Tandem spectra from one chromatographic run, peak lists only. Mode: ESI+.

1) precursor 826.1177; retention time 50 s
{"MZ": [622.0281, 188.0697, 205.0963, 623.0295, 189.0734, 146.0590], "height": [100.0, 36.1, 12.4, 12.4, 6.4, 3.0]}

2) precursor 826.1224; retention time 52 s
{"MZ": [622.0284, 188.0701, 623.0331, 205.0965, 189.0734, 146.0617], "height": [100.0, 43.6, 11.9, 10.7, 4.8, 3.5]}

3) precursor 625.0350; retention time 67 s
{"MZ": [622.0294, 623.0332, 540.0064, 477.9910, 558.0182, 475.9941, 541.0101, 393.9720, 415.9731, 455.9874], "height": [100.0, 32.2, 16.9, 5.7, 5.3, 4.5, 3.8, 3.5, 3.3, 3.1]}

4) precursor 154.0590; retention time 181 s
{"MZ": [127.0345, 151.0343, 107.0284, 128.0378, 129.0439, 109.0448, 121.0427, 101.0185, 136.0553, 101.0382, 141.0488, 141.0169, 152.0365], "height": [100.0, 28.2, 14.7, 13.0, 11.5, 9.3, 8.0, 6.6, 6.1, 6.0, 6.0, 5.4, 3.3]}

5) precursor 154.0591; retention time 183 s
{"MZ": [127.0341, 101.0197, 151.0354, 107.0302, 129.0436, 141.0152, 128.0378, 121.0440, 141.0516, 109.0449, 101.0388, 136.0541, 152.0366, 136.0305], "height": [100.0, 21.7, 18.5, 18.2, 15.3, 13.4, 10.9, 9.0, 7.5, 7.3, 6.7, 5.4, 4.5, 3.8]}

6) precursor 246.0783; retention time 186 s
{"MZ": [153.0205, 119.0598, 229.0545, 126.0088, 231.0516, 155.0179, 230.0547, 128.0274, 246.0797, 92.0482, 94.0673, 98.9958, 128.0076, 93.0578], "height": [100.0, 73.2, 71.9, 44.9, 30.7, 28.9, 21.2, 18.3, 17.8, 16.8, 10.9, 10.2, 9.6, 7.8]}

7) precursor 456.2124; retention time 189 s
{"MZ": [294.1579, 212.1058, 295.1610, 170.0978, 184.1107, 456.2172, 213.1036, 171.1023, 413.2252], "height": [100.0, 29.2, 20.8, 17.1, 8.3, 6.1, 4.0, 3.2, 3.1]}

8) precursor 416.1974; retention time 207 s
{"MZ": [402.1820, 416.1960, 384.1708, 364.1680, 385.1748, 403.1837, 278.0654, 245.0724, 298.1018, 382.1727, 330.1313, 383.1771, 279.0753, 305.0943], "height": [100.0, 27.5, 21.7, 16.3, 14.7, 13.9, 10.5, 10.3, 8.7, 8.6, 8.5, 7.6, 7.4, 7.3]}

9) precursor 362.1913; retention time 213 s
{"MZ": [251.0782, 189.0465, 263.0895, 163.0246, 177.1127, 241.0919, 234.0672, 287.1019, 180.0602, 145.8886], "height": [100.0, 75.9, 61.0, 58.5, 50.8, 50.8, 50.3, 45.7, 41.6, 40.5]}

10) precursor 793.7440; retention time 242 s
{"MZ": [213.0857, 284.1240, 183.1456, 514.1750, 339.2027, 211.1413, 764.4283, 443.1436, 214.0919, 763.9280, 231.0596, 328.1139, 285.1243, 203.0688], "height": [100.0, 59.2, 47.4, 40.7, 32.1, 28.0, 20.8, 20.3, 17.8, 17.5, 17.1, 15.3, 13.8, 13.5]}

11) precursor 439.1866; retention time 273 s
{"MZ": [127.0347, 392.2061, 338.1606, 203.0923, 344.1444, 308.1357, 342.1680, 148.0740, 406.2231, 370.1600, 153.0513, 128.0396, 374.1957, 393.2127], "height": [100.0, 32.0, 20.4, 20.2, 19.8, 14.2, 13.2, 12.0, 11.6, 11.4, 10.5, 10.2, 10.2, 8.8]}

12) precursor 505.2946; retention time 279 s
{"MZ": [505.2993, 445.2728, 446.2847, 330.9378], "height": [100.0, 16.1, 7.4, 5.1]}

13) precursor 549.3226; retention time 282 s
{"MZ": [549.3268, 489.2986, 177.1064], "height": [100.0, 10.7, 9.0]}

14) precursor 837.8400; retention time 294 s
{"MZ": [343.2087, 215.1397, 344.2090, 187.1432, 217.1338, 272.1716, 159.0917, 328.2188, 129.1017, 277.1208, 245.1296, 188.1459, 233.1641, 219.1481], "height": [100.0, 36.9, 25.0, 24.5, 18.9, 18.4, 17.1, 14.2, 11.0, 10.8, 10.5, 10.3, 9.9, 9.0]}

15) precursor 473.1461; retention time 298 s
{"MZ": [473.1474, 409.1733, 266.9786, 205.0242, 417.0800, 415.2603, 175.0212, 339.2641, 235.9993, 213.1520, 147.0166, 99.0797, 410.1960, 184.9897], "height": [100.0, 34.0, 22.0, 16.2, 16.1, 11.6, 8.8, 7.3, 6.8, 6.3, 6.1, 6.0, 5.8, 5.5]}

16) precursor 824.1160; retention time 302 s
{"MZ": [207.1114, 120.0795, 235.1066, 159.0888, 208.1167, 167.0847, 162.0929, 110.0710, 129.0990, 244.0906, 86.0963, 136.0702, 382.1746, 173.0867], "height": [100.0, 58.6, 35.1, 21.0, 20.9, 17.8, 15.3, 14.1, 11.6, 11.5, 11.2, 10.2, 9.2, 8.7]}

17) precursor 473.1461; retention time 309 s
{"MZ": [409.1740, 473.1434, 410.1780, 411.1789], "height": [100.0, 55.8, 24.0, 4.3]}

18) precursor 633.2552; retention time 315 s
{"MZ": [299.1387, 633.2578, 255.1136, 300.1420, 301.1167, 327.1325, 427.1526, 429.1604, 286.1277, 317.1135, 301.1454, 190.0865, 326.1183, 430.1671], "height": [100.0, 23.8, 23.0, 21.2, 17.8, 15.4, 13.9, 13.0, 9.2, 8.0, 7.2, 7.1, 6.5, 6.4]}

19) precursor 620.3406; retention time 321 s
{"MZ": [540.0060, 477.9882, 558.0190, 475.9931, 393.9701, 455.9846, 415.9717, 413.9764, 331.9536, 541.0103, 351.9608, 289.9437, 457.9825, 329.9595], "height": [100.0, 34.0, 29.2, 20.2, 15.3, 14.9, 11.9, 10.2, 10.1, 8.3, 7.6, 4.8, 4.7, 4.4]}

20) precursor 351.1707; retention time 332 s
{"MZ": [127.0353, 344.1408, 128.0362, 148.0760, 203.0922, 338.1552, 190.1229, 187.0598, 215.0948, 229.1098, 141.0148, 134.0596, 119.0722, 162.0889], "height": [100.0, 15.9, 14.3, 14.1, 13.6, 12.9, 12.7, 11.9, 11.4, 10.3, 8.9, 8.8, 8.5, 8.1]}

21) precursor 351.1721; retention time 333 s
{"MZ": [127.0352, 203.0920, 215.0918, 141.0155, 174.0930, 338.1592, 190.1204, 148.0738, 205.1065, 200.1048, 344.1439, 189.0751, 162.0918, 128.0388], "height": [100.0, 17.4, 11.5, 10.4, 10.2, 9.4, 9.3, 8.7, 8.6, 7.6, 7.5, 6.6, 6.3, 6.3]}

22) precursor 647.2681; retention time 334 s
{"MZ": [299.1387, 647.2697, 300.1412, 441.1666, 255.1128, 301.1176, 443.1797, 190.0873, 327.1346, 286.1296, 205.0964, 329.1509, 271.1470, 413.1729], "height": [100.0, 23.1, 16.3, 12.5, 11.0, 10.9, 10.8, 10.3, 8.8, 8.2, 7.3, 5.8, 5.6, 5.5]}

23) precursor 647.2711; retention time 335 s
{"MZ": [299.1385, 647.2717, 300.1417, 441.1656, 443.1784, 255.1124, 301.1180, 327.1341, 190.0866, 205.0954, 286.1287, 413.1701, 285.1229, 442.1694], "height": [100.0, 22.7, 21.4, 12.2, 10.6, 10.2, 10.0, 9.4, 7.7, 7.6, 6.8, 4.7, 4.6, 4.2]}

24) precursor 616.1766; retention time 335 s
{"MZ": [616.1750, 557.1636, 558.1727, 555.1658, 559.1508, 103.0730, 299.1423, 187.0228, 557.0727, 543.1525, 157.0599], "height": [100.0, 65.6, 14.4, 7.8, 6.4, 3.3, 3.2, 3.1, 2.9, 2.7, 2.6]}

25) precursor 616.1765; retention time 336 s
{"MZ": [616.1758, 557.1639, 558.1660, 498.1509, 614.1796, 559.1650, 540.0081, 555.1689, 543.1464, 299.1410, 120.0760, 556.1827, 557.0607, 571.1857], "height": [100.0, 56.8, 21.4, 6.5, 5.8, 5.7, 4.4, 3.7, 3.4, 3.3, 2.9, 2.8, 2.3, 2.1]}

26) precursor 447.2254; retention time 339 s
{"MZ": [331.1306, 175.0145, 409.1771, 332.1316, 275.0659, 231.0782, 387.1945, 227.0434, 193.0262, 253.1335, 157.0735], "height": [100.0, 74.7, 35.8, 22.4, 19.3, 14.6, 10.1, 8.7, 8.5, 3.8, 3.1]}

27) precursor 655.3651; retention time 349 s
{"MZ": [339.1771, 165.0928, 340.1794, 616.1930, 337.1668, 317.1404, 339.1206, 287.0541, 223.1033, 104.0792], "height": [100.0, 26.5, 20.9, 7.9, 5.6, 5.3, 5.3, 5.2, 4.6, 4.4]}

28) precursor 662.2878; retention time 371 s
{"MZ": [313.1537, 314.1568, 255.1114, 455.1819, 662.2891, 315.1349, 457.1962, 341.1486, 190.0873, 300.1448, 205.0957, 283.1077, 329.1472, 271.1093], "height": [100.0, 22.8, 15.1, 13.1, 11.6, 10.6, 9.9, 9.3, 8.1, 6.1, 5.8, 5.4, 4.4, 4.2]}

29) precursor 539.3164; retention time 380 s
{"MZ": [483.2481, 104.1064, 184.0726, 337.2731, 146.9809, 473.1969, 337.2052, 502.3286, 240.0983, 503.3338, 484.2506, 86.0958, 216.9800, 319.1921], "height": [100.0, 50.1, 30.0, 20.1, 17.9, 14.4, 11.4, 11.0, 5.1, 5.1, 4.4, 4.1, 4.1, 3.4]}

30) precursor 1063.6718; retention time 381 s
{"MZ": [520.3393, 544.3394, 184.0726, 545.3428, 521.3425, 104.1065, 1063.6709, 542.3210, 502.3285, 546.3457, 526.3285, 522.3450], "height": [100.0, 93.8, 47.0, 26.8, 26.6, 22.5, 19.1, 8.0, 5.5, 4.9, 4.8, 4.4]}

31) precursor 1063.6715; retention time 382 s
{"MZ": [520.3387, 544.3392, 184.0721, 542.3225, 104.1066, 521.3422, 545.3427, 483.2498, 543.3253, 1063.6697, 484.2551, 502.3242, 105.1109, 526.3325], "height": [100.0, 87.3, 65.0, 56.6, 45.6, 33.1, 31.6, 26.1, 13.3, 9.3, 6.3, 6.0, 5.9, 4.9]}

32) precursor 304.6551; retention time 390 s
{"MZ": [184.0736, 216.9762, 190.9614, 104.1073, 228.9766, 124.9985, 198.9727, 136.9306, 172.9508, 91.0557, 131.0008, 149.0131, 167.0234, 162.9433], "height": [100.0, 46.7, 35.0, 28.3, 27.6, 27.4, 19.5, 15.4, 15.3, 11.8, 11.1, 10.0, 9.5, 9.0]}

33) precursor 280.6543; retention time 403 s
{"MZ": [184.0726, 216.9780, 190.9619, 104.1060, 136.9301, 162.9457, 228.9796, 124.9990, 198.9671, 172.9518, 180.9575, 112.9903, 131.0019, 118.9185], "height": [100.0, 52.6, 52.4, 40.5, 20.5, 20.2, 18.1, 17.7, 17.4, 15.1, 14.1, 12.3, 11.1, 8.8]}

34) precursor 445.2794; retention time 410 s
{"MZ": [195.0650, 223.0599, 167.0691, 169.0499, 151.0751, 149.0579, 123.0800, 197.0797, 241.0695, 141.0545, 196.0690, 121.0641, 177.0544, 169.0857], "height": [100.0, 58.0, 41.2, 38.6, 36.3, 18.2, 16.5, 16.1, 16.1, 14.7, 11.4, 10.3, 9.4, 9.2]}

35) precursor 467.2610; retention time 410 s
{"MZ": [467.2615, 465.2508, 184.0752, 195.0637, 292.2950, 411.2069, 167.0725, 169.0770, 242.0676, 171.0894, 346.0796], "height": [100.0, 13.0, 6.4, 6.4, 6.1, 6.0, 4.2, 3.3, 3.3, 3.1, 2.8]}

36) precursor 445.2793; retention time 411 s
{"MZ": [195.0644, 223.0584, 167.0697, 149.0592, 169.0491, 151.0758, 123.0804, 121.0634, 141.0538, 147.0436, 169.0846, 221.0492, 197.0799, 193.0488], "height": [100.0, 57.3, 44.0, 39.4, 32.9, 28.3, 20.4, 15.2, 15.2, 14.6, 13.6, 11.1, 10.9, 10.3]}

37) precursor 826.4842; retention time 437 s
{"MZ": [184.0729, 147.0477, 191.0707, 177.1110, 221.0868, 133.0827, 487.2700, 125.0021, 239.0978, 145.0689, 299.0594, 185.0756, 146.9807, 104.1036], "height": [100.0, 21.1, 16.4, 8.1, 6.0, 5.7, 5.3, 5.2, 4.9, 4.7, 4.5, 4.4, 4.0, 3.9]}

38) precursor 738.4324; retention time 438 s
{"MZ": [147.0482, 191.0738, 184.0734, 239.0941, 235.0999, 145.0672, 133.0845, 189.0925, 121.0331, 165.0574, 240.0934, 541.3080, 177.1156, 241.0897], "height": [100.0, 48.8, 45.1, 29.9, 20.2, 18.9, 17.2, 15.9, 13.4, 12.2, 11.6, 8.6, 8.1, 7.7]}

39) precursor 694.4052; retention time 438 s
{"MZ": [147.0467, 191.0746, 145.0664, 184.0708, 239.0948, 133.0833, 177.1127, 235.1015, 240.0914, 189.0892, 165.0592, 103.0770, 241.0904, 191.1279], "height": [100.0, 63.6, 36.1, 35.0, 24.4, 13.0, 11.6, 11.5, 11.1, 10.9, 10.3, 10.0, 7.9, 7.2]}

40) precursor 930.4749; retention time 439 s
{"MZ": [299.0630, 300.0614, 281.0525, 133.0856, 184.0734, 177.1116, 147.0453, 89.0589, 325.0840, 930.4807, 301.0569, 323.1131, 104.0879, 302.0655], "height": [100.0, 21.8, 13.6, 12.8, 11.5, 9.7, 9.2, 5.9, 5.7, 5.6, 5.5, 5.1, 4.8, 4.5]}

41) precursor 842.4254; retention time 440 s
{"MZ": [299.0614, 300.0641, 301.0583, 281.0506, 184.0738, 133.0846, 147.0453, 177.1168, 191.0733, 129.0910], "height": [100.0, 18.3, 17.8, 13.3, 13.2, 9.8, 5.5, 3.7, 3.4, 3.1]}

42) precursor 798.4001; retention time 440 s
{"MZ": [299.0616, 184.0726, 300.0624, 301.0589, 281.0505, 133.0853, 147.0465, 185.0782, 177.1126, 323.0987, 282.0526, 302.0594], "height": [100.0, 80.7, 21.8, 17.1, 11.8, 11.0, 7.6, 5.7, 4.8, 3.7, 3.6, 3.3]}

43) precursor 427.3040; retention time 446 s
{"MZ": [427.3051, 216.9762, 258.0360, 184.0726, 119.0172, 306.2062, 100.9889, 176.9904, 241.9885, 311.2958, 337.2067], "height": [100.0, 11.4, 9.1, 8.6, 5.5, 5.0, 4.9, 4.7, 4.5, 4.5, 4.3]}

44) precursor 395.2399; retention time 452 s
{"MZ": [395.2408, 303.1830, 184.0735, 393.2292, 262.2519, 304.1795, 285.1705, 393.2040, 199.0030, 321.2080, 267.1582, 335.2032, 317.1836, 264.2408], "height": [100.0, 16.0, 9.6, 4.7, 3.7, 2.7, 2.7, 2.6, 2.5, 2.2, 2.1, 2.1, 2.1, 2.0]}

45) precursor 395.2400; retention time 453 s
{"MZ": [395.2387, 303.1838, 184.0730, 393.2221, 285.1743, 264.2639, 304.1894, 265.2736, 262.2531, 155.0098, 339.1832, 125.0010, 185.0146, 236.2377], "height": [100.0, 17.0, 15.1, 9.7, 6.7, 6.0, 3.5, 3.1, 2.9, 2.6, 2.5, 2.4, 2.2, 2.1]}

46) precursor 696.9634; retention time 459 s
{"MZ": [184.0745, 191.1291, 133.0847, 143.1051, 177.1092, 129.0941, 369.2244, 147.1021, 101.0594, 148.1039, 359.2013, 367.2659, 184.9530, 199.0980], "height": [100.0, 13.8, 13.6, 12.8, 10.0, 8.8, 8.1, 8.0, 6.8, 6.6, 6.5, 6.1, 5.7, 5.7]}

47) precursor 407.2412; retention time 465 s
{"MZ": [407.2430, 184.0730, 264.2712, 351.1769, 262.2543, 124.9977, 265.2664, 185.0786, 95.0888, 109.0593, 191.1451, 217.9886, 331.2203, 153.0066], "height": [100.0, 64.2, 18.5, 7.8, 6.7, 6.6, 5.8, 5.0, 3.6, 3.5, 3.3, 3.2, 3.2, 3.1]}

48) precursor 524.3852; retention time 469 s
{"MZ": [184.0737, 405.2170, 104.1089, 313.2758, 125.0000, 193.0994, 231.0490, 411.1981, 407.2116, 367.1921, 521.3131, 105.1114, 241.0258, 183.0855], "height": [100.0, 20.6, 17.4, 16.9, 14.7, 11.6, 11.4, 11.4, 11.4, 10.3, 9.8, 8.8, 8.3, 7.6]}

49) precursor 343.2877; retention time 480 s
{"MZ": [184.0729, 264.2676, 125.0014, 185.0762, 86.0952, 265.2711, 166.0643, 96.0803, 128.9863, 159.9831, 110.0946], "height": [100.0, 47.4, 30.6, 10.5, 8.0, 7.2, 5.3, 5.0, 4.4, 4.3, 4.0]}

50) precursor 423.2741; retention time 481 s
{"MZ": [423.2741, 184.0731, 367.2036, 163.0187, 153.0188, 237.0748, 368.1973, 102.0891, 245.2269], "height": [100.0, 29.1, 13.7, 11.2, 5.5, 5.4, 5.1, 5.0, 4.8]}

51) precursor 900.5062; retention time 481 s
{"MZ": [147.0468, 191.0741, 184.0747, 235.1034, 189.0933, 225.0436, 355.0740, 145.0641, 133.0842, 629.3575, 187.1353, 185.0762, 148.0501, 147.1027], "height": [100.0, 39.6, 29.0, 21.3, 18.4, 17.0, 12.7, 12.4, 10.3, 10.1, 10.0, 8.8, 8.5, 7.3]}

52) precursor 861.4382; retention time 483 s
{"MZ": [861.4337, 184.0746, 147.0467, 284.0050, 133.0875, 191.0735, 147.1024, 227.0409, 235.1029, 185.0788, 191.1264, 192.0781, 146.9801, 521.2611], "height": [100.0, 35.4, 7.8, 6.8, 6.4, 5.7, 5.6, 5.5, 5.5, 4.6, 4.0, 3.8, 3.5, 3.5]}

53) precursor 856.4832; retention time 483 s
{"MZ": [184.0740, 147.0474, 225.0454, 191.0721, 355.0728, 133.0870, 185.0829, 235.1061, 356.0652, 145.0694, 165.0595, 189.0937, 205.1417, 357.0731], "height": [100.0, 56.6, 30.7, 29.8, 25.3, 13.5, 12.9, 11.9, 11.9, 11.5, 9.1, 8.1, 7.8, 7.8]}

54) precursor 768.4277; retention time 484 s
{"MZ": [184.0739, 147.0475, 191.0735, 225.0454, 145.0690, 189.0950, 235.1000, 133.0854, 625.5153, 195.0508, 627.5392, 521.2617, 146.0709, 339.2861], "height": [100.0, 75.2, 30.5, 16.4, 13.7, 10.8, 10.0, 8.3, 6.7, 6.3, 5.6, 4.9, 4.3, 4.2]}

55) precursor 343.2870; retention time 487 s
{"MZ": [184.0745, 264.2696, 124.9973, 265.2720, 98.9869, 236.2346, 185.0798, 186.0822], "height": [100.0, 64.9, 19.5, 15.8, 3.8, 3.7, 3.5, 3.3]}

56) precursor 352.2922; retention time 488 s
{"MZ": [184.0735, 264.2692, 124.9998, 265.2706, 185.0759, 86.0971], "height": [100.0, 57.3, 16.7, 12.8, 6.0, 4.1]}

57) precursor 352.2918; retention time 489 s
{"MZ": [184.0727, 264.2678, 124.9983, 265.2704, 185.0757, 86.0958], "height": [100.0, 61.3, 17.1, 10.1, 7.1, 5.9]}

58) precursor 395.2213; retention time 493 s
{"MZ": [189.0080, 174.9904, 173.0115, 176.9839, 148.9604, 177.0051, 185.0105, 116.9846, 116.9716, 203.0202, 145.0148, 158.9979, 181.0532, 191.0042], "height": [100.0, 92.1, 44.0, 38.8, 35.6, 35.6, 35.6, 29.5, 29.0, 28.6, 26.9, 26.0, 23.1, 22.7]}

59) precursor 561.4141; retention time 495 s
{"MZ": [561.4167, 184.0761, 559.4067, 559.1313, 264.2579, 177.1093, 265.2709, 105.0736, 277.0117, 223.0628, 283.1837], "height": [100.0, 12.7, 8.7, 6.5, 5.7, 5.7, 5.5, 4.8, 4.8, 4.6, 4.5]}

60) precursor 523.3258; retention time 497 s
{"MZ": [523.3261, 184.0750, 521.3128, 467.2688, 468.2643, 465.2402, 111.0440, 185.0721, 264.2635, 264.0902, 129.0554, 393.1887, 86.0971, 236.2390], "height": [100.0, 21.8, 9.6, 6.2, 2.0, 1.7, 1.3, 1.3, 1.0, 1.0, 1.0, 1.0, 1.0, 0.9]}

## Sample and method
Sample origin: Homo sapiens
Mass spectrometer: maXis
Material: plasma
Project: S aureus infection biomarkers
Tags: GNPS, Metabolomics, plasma, human
MassIVE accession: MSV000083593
